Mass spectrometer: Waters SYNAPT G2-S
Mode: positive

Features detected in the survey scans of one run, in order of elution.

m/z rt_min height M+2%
320.114 6.72 4.5e2 -
836.226 6.72 8.1e2 -
409.198 6.72 6.4e2 -
124.023 6.72 5.1e2 -
386.119 6.72 4.5e2 -
230.245 6.73 5.7e2 -
430.151 6.73 5.7e2 -
414.162 6.73 5.5e2 -
328.117 6.73 4.5e2 -
347.130 6.75 6.5e2 -
183.111 6.75 6.3e2 -
1057.285 6.75 8.3e2 -
1132.298 6.75 5.6e2 -
143.116 6.79 5.2e2 -
197.126 6.79 7.0e2 -
163.074 6.81 6.5e2 -
271.198 6.81 6.1e2 -
202.177 6.81 4.6e2 -
109.075 6.84 7.1e2 -
152.117 6.84 6.9e2 -
285.332 6.84 6.4e2 -
177.111 6.84 6.1e2 -
151.085 6.84 4.9e2 -
312.151 6.84 4.7e2 -
179.127 6.84 4.6e2 -
112.086 6.85 8.2e2 -
124.086 6.85 6.4e2 -
138.101 6.85 6.0e2 -
355.063 6.85 5.0e2 -
151.096 6.86 8.1e2 -
324.152 6.86 5.5e2 -
126.101 6.86 5.3e2 -
110.070 6.86 4.8e2 -
190.106 6.86 4.8e2 -
192.122 6.86 6.8e2 -
154.096 6.86 5.4e2 -
332.303 6.86 4.8e2 -
983.245 6.88 5.2e2 -
170.126 6.89 8.7e2 -
195.120 6.89 7.6e2 -
122.080 6.89 4.5e2 -
169.095 6.89 6.0e2 -
768.238 6.89 5.7e2 -
163.096 6.89 5.4e2 -
985.268 6.89 4.8e2 -
136.085 6.92 5.9e2 -
351.150 6.93 8.5e2 -
181.105 6.93 6.4e2 -
1129.285 6.93 5.0e2 -
258.274 6.93 8.1e2 -
395.189 6.93 7.9e2 -
412.212 6.93 6.3e2 -
169.106 6.93 5.5e2 -
279.130 6.93 5.1e2 -
360.146 6.93 4.9e2 -
137.070 6.93 4.7e2 -
228.086 6.93 4.6e2 -
121.038 6.94 7.0e2 -
446.128 6.94 5.0e2 -
152.105 6.94 4.5e2 -
335.337 6.95 6.1e2 -
233.044 6.95 5.1e2 -
402.401 6.95 5.0e2 -
102.090 6.95 7.8e2 -
268.296 6.95 7.6e2 -
375.093 6.95 7.5e2 -
761.217 6.95 6.4e2 -
409.176 6.95 6.4e2 -
208.116 6.95 5.8e2 -
315.151 6.95 5.4e2 -
127.074 6.95 4.9e2 -
181.084 6.95 4.9e2 -
382.265 6.96 8.4e2 -
297.141 7.02 7.7e2 -
213.121 7.02 4.5e2 -
252.120 7.04 6.8e2 -
402.092 7.07 4.4e2 -
450.168 7.07 7.6e2 -
312.151 7.07 5.9e2 -
400.136 7.07 5.2e2 -
223.105 7.07 4.9e2 -
382.270 7.07 4.9e2 -
418.166 7.07 4.6e2 -
766.258 7.07 6.6e2 -
135.079 7.07 5.4e2 -
295.126 7.09 5.6e2 -
516.534 7.09 4.6e2 -
149.024 7.09 8.8e2 -
74.096 7.09 7.1e2 -
581.286 7.09 6.5e2 -
687.193 7.09 6.1e2 -
559.236 7.09 5.5e2 -
710.197 7.09 5.3e2 -
135.043 7.09 5.1e2 -
148.085 7.09 5.0e2 -
762.202 7.10 6.6e2 -
241.271 7.10 6.3e2 -
379.131 7.10 5.6e2 -
536.157 7.10 4.5e2 -
390.162 7.11 7.0e2 -
